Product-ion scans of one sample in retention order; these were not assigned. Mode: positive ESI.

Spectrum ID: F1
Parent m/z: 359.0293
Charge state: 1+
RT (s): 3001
Peak m/z;Abund
341.3884;100
302.2695;56
137.0943;53
315.2049;38
243.1859;36
241.2490;34
213.1593;29
191.1856;28
313.3514;27
299.2728;19
301.2633;18
175.1034;17
349.2303;17
163.0978;15
89.0542;15
109.1147;9
107.0302;7
141.0990;6
155.0536;6

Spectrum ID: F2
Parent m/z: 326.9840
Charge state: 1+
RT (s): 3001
Peak m/z;Abund
326.9854;100
310.9643;1
311.9615;1

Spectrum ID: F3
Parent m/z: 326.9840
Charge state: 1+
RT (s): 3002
Peak m/z;Abund
251.0742;100
308.3771;22
175.1138;12
218.1555;10
291.2831;10
271.2523;10
249.2637;7
194.1589;7
267.1493;5
137.0405;4
153.0903;4
240.1714;4
265.1042;3
201.2481;3
121.0578;3
183.0571;3
295.9185;2
253.3163;2
268.2407;2
131.1109;2
205.0747;2

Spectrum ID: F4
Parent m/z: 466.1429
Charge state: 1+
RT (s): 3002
Peak m/z;Abund
363.0251;100
345.0147;88
361.0264;59
433.0865;42
343.0165;40
362.0264;35
344.0143;28
151.0424;23
149.0448;19
340.9944;8
227.0379;7
130.1565;6
142.0334;6
326.9770;5
312.9849;5
251.2078;5
186.0957;5
171.0168;5
113.9472;5

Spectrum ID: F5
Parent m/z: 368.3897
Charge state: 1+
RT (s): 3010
Peak m/z;Abund
350.2930;100
353.3214;19
351.3565;18
312.2599;14
324.2930;12
354.4113;10
309.2726;9
281.1671;9
340.2460;8
132.0748;8
282.3097;8
228.2203;7
85.1141;7
308.1817;6
253.2510;6
106.0588;6
327.1281;5
164.1426;5
115.0198;5
208.9682;5
270.1924;5
289.1238;4

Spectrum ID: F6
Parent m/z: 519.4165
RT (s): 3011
Peak m/z;Abund
501.5031;100
461.5213;15
502.4457;11
459.6970;7
475.7013;7
445.3199;5
473.4637;4
463.5646;4
423.6831;4
484.4673;4
483.3812;4
491.5992;4
296.8562;3
474.3362;3
149.1673;3
478.5386;3
513.5105;3
401.3969;3
372.4234;3
291.3549;2
503.2316;2
456.4224;2

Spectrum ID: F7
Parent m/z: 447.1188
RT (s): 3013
Peak m/z;Abund
361.0270;100
343.0164;94
149.0454;30
341.0180;19
359.0291;18
431.0881;15
360.0305;15
149.0237;14
342.0198;11
151.0422;10
225.0447;6
326.9857;6
167.0560;5
150.0442;4
227.0418;3
169.0540;3
313.9177;2
223.0623;2
324.9621;2

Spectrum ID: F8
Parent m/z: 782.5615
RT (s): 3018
Peak m/z;Abund
183.9792;100
184.9699;20
723.5197;15
185.9529;6
641.5161;5
628.7020;5
262.0081;5
765.5590;3
599.6455;3

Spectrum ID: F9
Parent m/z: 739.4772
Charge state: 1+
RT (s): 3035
Peak m/z;Abund
598.5668;100
722.3337;12
641.5179;11
597.5900;7
647.5894;2

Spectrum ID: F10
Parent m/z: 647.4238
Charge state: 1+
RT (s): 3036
Peak m/z;Abund
591.3613;100
647.4236;86
535.2985;55
479.2360;7

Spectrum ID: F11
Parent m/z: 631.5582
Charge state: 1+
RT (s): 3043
Peak m/z;Abund
346.3188;100
345.3302;57
347.3064;28
613.6602;22
289.2635;22
267.2438;20
268.2725;19
271.2201;18
163.1356;18
290.2578;17
556.6512;17
342.4070;15
272.2261;15
145.0420;12
175.0857;12
328.2890;12
557.7023;12
574.6960;12
189.1493;10
159.0906;10
201.1298;10
215.2249;9

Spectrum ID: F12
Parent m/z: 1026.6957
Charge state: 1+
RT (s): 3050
Peak m/z;Abund
540.5715;100
864.6354;33
522.6714;19
702.5810;17
541.3322;3
1008.6076;2

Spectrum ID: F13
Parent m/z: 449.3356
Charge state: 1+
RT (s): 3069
Peak m/z;Abund
431.4828;100
291.2151;91
141.0525;81
290.1555;61
142.1304;58
289.2701;37
391.4230;32
309.2053;28
85.0822;27
308.2785;25
433.1980;24
99.1280;22
100.0401;17
432.4453;16
143.1718;14
403.4653;10
189.1748;10
307.1840;8
410.7592;7
151.1012;7
393.4282;7
389.1732;7

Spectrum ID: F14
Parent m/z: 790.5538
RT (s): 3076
Peak m/z;Abund
605.6693;100
604.7150;17
732.6639;11
603.6299;11
731.6023;7
649.7040;5
184.0361;5
692.5925;3

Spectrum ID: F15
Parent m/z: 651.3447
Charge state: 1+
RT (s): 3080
Peak m/z;Abund
634.2449;100
295.2741;88
322.0318;40
277.2807;9
632.6564;3

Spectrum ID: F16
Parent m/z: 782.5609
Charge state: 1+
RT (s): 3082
Peak m/z;Abund
184.0196;100
184.9988;18
723.6299;10
186.0039;4
599.5976;3
722.6889;2

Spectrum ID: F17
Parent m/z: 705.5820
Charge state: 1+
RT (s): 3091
Peak m/z;Abund
184.0254;100
185.0293;27
687.6791;12
186.0313;9
686.6753;5

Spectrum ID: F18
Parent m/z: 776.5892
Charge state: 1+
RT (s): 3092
Peak m/z;Abund
591.6278;100
635.5795;17
718.6262;11
183.9864;5
717.4686;4
577.6949;2

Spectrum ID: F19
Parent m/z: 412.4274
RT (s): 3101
Peak m/z;Abund
301.1416;100
366.4102;60
412.4285;40
370.3691;35
394.4046;34
189.0166;17
300.3275;13
324.3635;9
171.0051;8
95.0848;5
98.1259;3
171.9836;3
326.3729;3
139.8143;3
326.2259;3
384.8449;2
146.8301;2
153.8309;2

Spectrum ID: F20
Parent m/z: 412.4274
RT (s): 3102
Peak m/z;Abund
394.3958;100
384.4469;54
370.4163;40
395.3049;37
366.4118;37
301.2232;24
352.3510;12
296.2963;6
385.3229;5
404.3319;5
376.3364;5
326.3656;4
353.4380;4
382.4402;4
356.3535;4
377.3416;4
203.1594;4
313.2288;3
354.4311;3
334.2821;3
405.0147;2
349.3584;2

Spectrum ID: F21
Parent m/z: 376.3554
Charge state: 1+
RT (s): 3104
Peak m/z;Abund
376.3541;100
302.1882;11
293.1878;11
358.3536;7
190.1517;7
334.9180;6
313.0046;5
114.1347;4
114.1321;4

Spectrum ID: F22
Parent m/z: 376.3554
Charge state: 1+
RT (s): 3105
Peak m/z;Abund
358.3650;100
359.3513;68
317.9719;47
293.2779;44
360.1849;21
330.2785;20
260.2764;20
255.1806;18
157.0919;17
165.1684;17
333.2267;16
313.2989;16
137.1276;15
123.1310;15
146.9265;13
367.3221;12
302.3029;12
316.2566;10
334.3007;10
270.2737;10
191.1569;9
335.0366;8

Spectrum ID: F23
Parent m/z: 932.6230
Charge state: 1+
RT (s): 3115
Peak m/z;Abund
287.0057;100
915.7080;26
655.7179;14
752.7614;11
838.6839;10
629.7573;10
914.9858;10
872.8043;10
879.6237;9
703.6689;9
669.8002;9
902.7021;9
743.1220;8
485.5861;8
649.3811;7
874.0576;7
358.3513;7
746.5933;7
307.2505;6
771.8740;6
911.9360;6
897.1515;6

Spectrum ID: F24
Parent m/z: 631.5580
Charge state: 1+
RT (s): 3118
Peak m/z;Abund
342.3593;100
343.3632;61
341.3586;58
272.2569;6
271.2646;5
273.2681;3
613.6968;3
346.3260;3
396.4039;2
345.3307;2
206.1444;2

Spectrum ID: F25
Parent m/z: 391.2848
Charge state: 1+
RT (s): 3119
Peak m/z;Abund
148.9875;100
279.1732;93
113.0712;30
166.9931;22
261.2613;12
71.0308;11
373.4113;6

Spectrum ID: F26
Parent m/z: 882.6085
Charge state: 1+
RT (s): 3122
Peak m/z;Abund
183.9635;100
795.6845;56
822.5724;43
824.7284;26
864.7884;22
823.4832;17
697.3688;14
504.4211;10
661.6046;8
411.1575;7
529.0232;7
476.4971;6
847.5899;6
419.4211;6
184.9595;6
603.6600;6
474.5131;6
742.7575;6
807.6489;5
648.5211;5
819.6971;5
601.6406;5

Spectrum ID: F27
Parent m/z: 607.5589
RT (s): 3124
Peak m/z;Abund
266.2230;100
265.2144;99
267.2191;79
268.2239;34
322.2822;24
533.6172;22
247.1875;22
532.6434;20
248.2365;19
321.3133;18
589.5526;15
249.2214;14
135.0018;11
551.4053;11
165.0760;11
151.0928;10
550.6385;10
323.3116;10
250.2887;9
269.2791;9
166.1713;9
149.0599;8

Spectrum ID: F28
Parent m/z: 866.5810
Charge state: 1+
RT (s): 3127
Peak m/z;Abund
681.7138;100
541.7163;37
606.6534;32
542.7437;30
807.6580;29
808.6753;27
540.9042;21
806.7105;20
524.6862;17
849.7584;14
683.6622;14
572.4907;13
702.9255;13
184.0333;13
680.7770;12
584.3597;12
848.8321;10
722.3279;9
848.1147;9
703.6802;9
704.7697;9
772.7489;9

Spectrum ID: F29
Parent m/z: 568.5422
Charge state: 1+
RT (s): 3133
Peak m/z;Abund
510.5318;100
551.4904;75
550.5667;56
523.4706;30
492.5443;14
512.4225;11
428.1995;11
511.5356;8
533.4638;8
330.4037;7
536.5341;6
505.5551;6
524.5630;6
549.5441;5
480.3058;5
491.6842;5
405.3557;4
440.5086;4
487.4814;4
522.5084;4
437.5069;4
283.2578;4

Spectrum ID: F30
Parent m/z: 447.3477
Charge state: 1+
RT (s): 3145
Peak m/z;Abund
289.1520;100
141.0697;76
307.2129;37
85.0661;23
99.0721;17
148.9915;6
431.1746;3
287.8040;2

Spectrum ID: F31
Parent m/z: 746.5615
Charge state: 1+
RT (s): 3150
Peak m/z;Abund
184.0185;100
362.2737;46
185.0017;26
385.3436;16
186.0363;11
728.5472;8
605.6126;5
592.6484;4
622.6400;4
339.3259;3

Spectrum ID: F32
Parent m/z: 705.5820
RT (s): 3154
Peak m/z;Abund
183.9577;100
184.9860;31
687.6306;13
185.9755;12
686.9265;2

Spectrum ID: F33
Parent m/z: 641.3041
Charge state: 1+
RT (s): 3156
Peak m/z;Abund
624.2097;100
267.2086;80
340.0238;35
249.2085;6
622.5039;4

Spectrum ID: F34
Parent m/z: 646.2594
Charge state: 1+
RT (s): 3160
Peak m/z;Abund
628.6867;100
627.7812;67
629.4861;55
360.4025;39
361.3243;31
364.2706;26
308.2070;18
637.8999;14
191.1642;14
534.5524;12
269.3120;11
585.6471;11
630.4343;11
484.7576;11
262.2367;10
311.3122;10
613.6332;10
293.3135;10
305.3300;10
611.6260;10
173.1729;10
251.2430;10

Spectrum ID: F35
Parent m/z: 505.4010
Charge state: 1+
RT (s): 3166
Peak m/z;Abund
487.5874;100
488.6502;20
461.3624;9
486.4756;8
265.2269;7
427.4875;6
446.2994;5
435.3174;5
463.5331;4
123.1237;4
281.3117;4
272.2794;4
496.9792;4
259.9475;4
448.6675;4
283.1049;3
282.3181;3
266.3081;3
267.2470;3
306.7401;3
476.8317;3
263.3000;3

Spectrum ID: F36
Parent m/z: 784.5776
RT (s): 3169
Peak m/z;Abund
183.9424;100
184.9572;18
643.5514;12
186.0419;4
725.5974;4
724.5797;3
262.0507;3
599.5947;2
577.6002;2

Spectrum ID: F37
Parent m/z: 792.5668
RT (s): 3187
Peak m/z;Abund
607.5584;100
184.0738;50
606.5552;17
605.5524;12
609.4866;11
146.9822;7
733.4813;4
651.5283;4
185.0775;4
587.5032;4
694.4760;3
266.2563;3
109.1014;3
95.0855;2

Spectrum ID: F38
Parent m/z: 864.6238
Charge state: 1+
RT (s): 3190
Peak m/z;Abund
733.6766;100
679.6763;86
732.6213;23
806.7741;22
777.7404;3
657.7950;3
805.9008;3
846.7032;2

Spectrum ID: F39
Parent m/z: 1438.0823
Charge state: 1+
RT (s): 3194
Peak m/z;Abund
732.6301;100
706.6569;72
915.6732;32
705.7370;21
733.6350;14
746.6623;13
916.6954;13
720.6653;9
1379.1051;4
889.6788;4

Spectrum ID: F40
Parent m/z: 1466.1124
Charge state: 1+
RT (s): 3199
Peak m/z;Abund
733.6755;100
732.6741;63
734.6548;54
747.6620;12
748.6661;8
746.6678;8
1407.1582;6
916.7321;5
917.7236;4
915.8262;2

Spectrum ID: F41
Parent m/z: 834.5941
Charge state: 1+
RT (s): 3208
Peak m/z;Abund
184.0047;100
747.5549;37
184.9952;25
186.0266;11
649.6133;5
775.6437;3

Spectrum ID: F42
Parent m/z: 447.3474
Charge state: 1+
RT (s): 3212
Peak m/z;Abund
289.1385;100
141.0903;75
307.2120;38
85.0720;23
99.0723;18
148.9603;7
431.2023;3

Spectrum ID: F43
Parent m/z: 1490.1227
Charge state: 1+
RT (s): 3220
Peak m/z;Abund
758.6792;100
732.6884;89
772.6923;13
746.6990;13
941.7235;6
1431.1277;6
915.7150;5
759.3893;2

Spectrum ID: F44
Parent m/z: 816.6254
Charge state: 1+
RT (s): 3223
Peak m/z;Abund
631.6544;100
675.6014;21
183.9770;11
758.5984;10
718.5485;7
630.6699;7
757.5729;5
629.6501;4
798.7142;3

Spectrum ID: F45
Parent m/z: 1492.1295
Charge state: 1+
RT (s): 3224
Peak m/z;Abund
759.7411;100
733.6954;94
758.7325;67
732.6802;63
760.7021;63
734.6920;45
773.7081;14
747.8127;13
746.6841;9
1433.2068;9
774.7249;9
772.6930;8
748.7272;6
916.7665;6
942.8652;6
943.8040;4
915.7435;3
941.6904;3
917.8037;3
1432.3182;2

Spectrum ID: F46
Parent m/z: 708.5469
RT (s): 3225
Peak m/z;Abund
184.0739;100
185.0774;28
186.0781;13
708.5443;4

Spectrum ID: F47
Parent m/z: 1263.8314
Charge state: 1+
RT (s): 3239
Peak m/z;Abund
971.9924;100
972.9439;90
956.7573;39
782.6894;32
971.0618;25
860.7951;18
1203.0613;17
955.8442;15
732.7967;15
282.3363;15
1245.0532;14
1246.1323;14
612.8207;12
1219.2479;12
614.7882;11
730.5493;11
288.0614;10
788.7733;10
973.5967;9
969.7559;8
983.6371;8
632.8190;8

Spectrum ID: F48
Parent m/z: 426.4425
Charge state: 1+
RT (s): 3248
Peak m/z;Abund
409.4530;100
370.3165;22
384.3957;18
259.2408;12
338.2161;9
300.2085;8
390.4211;8
326.3489;7
155.1759;6
366.2125;6
297.2262;6
367.2563;5
345.2201;5
269.2463;5
179.1542;4
356.1990;4
325.2756;4
156.0499;4
353.3204;4
314.3163;4
204.1716;4
146.0869;4

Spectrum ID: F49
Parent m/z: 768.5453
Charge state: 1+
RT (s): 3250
Peak m/z;Abund
184.0739;100
185.0775;16
264.2690;14
265.2724;11
627.5274;8
670.4781;6
186.0780;5
340.2943;4
125.0003;4
339.2895;3

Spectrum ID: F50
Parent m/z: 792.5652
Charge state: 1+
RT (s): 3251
Peak m/z;Abund
184.0739;100
607.5589;23
264.2693;17
651.5311;6
606.5554;4
125.0001;3
605.5520;3
95.0855;2
185.0773;2
282.2805;2

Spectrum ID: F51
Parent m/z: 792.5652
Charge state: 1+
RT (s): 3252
Peak m/z;Abund
607.6487;100
606.6878;20
651.5992;17
605.6608;14
183.9966;5
612.6628;4
650.5972;3
264.2367;2
733.6548;2

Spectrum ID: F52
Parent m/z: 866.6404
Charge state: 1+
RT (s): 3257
Peak m/z;Abund
681.6585;100
808.6906;60
683.5936;14
807.7208;10
725.5447;6
735.7215;6
734.8083;4
684.4484;3
806.8278;3
849.4125;2
184.0329;2

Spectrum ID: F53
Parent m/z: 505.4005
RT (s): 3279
Peak m/z;Abund
446.2747;100
109.1014;71
439.4304;53
300.1082;47
487.4299;44
97.1005;44
260.3205;44
319.0717;42
90.9482;42
258.2529;39
240.0984;38
470.7595;37
192.1434;34

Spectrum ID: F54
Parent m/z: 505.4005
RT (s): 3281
Peak m/z;Abund
487.5879;100
488.5511;38
449.4741;10
486.9441;10
439.4894;9
469.5479;9
445.4227;8
265.2112;8
431.4044;5
355.1588;5
459.5420;4
447.4001;4
361.4043;4
233.0382;4
372.3746;4
405.4422;4
417.3200;4
489.5675;3
300.6706;3
296.3387;3
282.3093;3
497.7064;3

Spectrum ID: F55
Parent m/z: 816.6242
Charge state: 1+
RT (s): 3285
Peak m/z;Abund
631.6218;100
675.5917;36
758.6919;14
184.0141;10
757.7243;4

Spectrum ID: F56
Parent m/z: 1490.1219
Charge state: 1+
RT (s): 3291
Peak m/z;Abund
758.6444;100
732.6293;95
772.6680;13
746.6260;13
941.6769;6
1431.0870;5
915.6571;5

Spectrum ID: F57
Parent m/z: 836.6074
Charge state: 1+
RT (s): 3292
Peak m/z;Abund
183.9849;100
184.9747;23
651.6160;22
754.6262;9
185.9953;8
262.0797;7
749.7078;7
777.7972;3

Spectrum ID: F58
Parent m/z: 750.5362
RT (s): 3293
Peak m/z;Abund
386.2780;100
387.2814;80
385.2748;47
184.0740;39
365.2651;20
364.2616;15
283.2638;15
366.2686;11
267.2882;10
266.2852;10
185.0775;9
119.0863;5
255.2318;4
750.5385;4
93.0700;4
732.5187;4
95.0855;4
107.0855;4
145.1016;3
268.2906;3
133.1016;3
186.0793;3

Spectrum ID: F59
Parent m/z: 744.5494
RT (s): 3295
Peak m/z;Abund
603.5945;100
183.9764;28
602.6194;13
601.5859;9
685.5191;3

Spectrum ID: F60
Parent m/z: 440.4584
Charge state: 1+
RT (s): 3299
Peak m/z;Abund
422.4660;100
384.2979;81
423.5065;62
385.3019;17
383.2859;16
151.9942;14
328.3404;11
412.6694;11
421.7187;10
169.2066;9
352.2823;7
382.6688;7
185.1071;6
314.3472;5
398.6718;5
135.0531;4
198.2187;4
136.9427;4
211.1744;4
208.1390;4
212.0993;2
381.3082;2

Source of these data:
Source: Homo sapiens
MS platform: LTQ Orbitrap Velos
Material: primary lung fibroblasts
Treatment: mock infection (no virus)
Method: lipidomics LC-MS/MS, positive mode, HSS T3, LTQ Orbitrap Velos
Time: 36 h
Study: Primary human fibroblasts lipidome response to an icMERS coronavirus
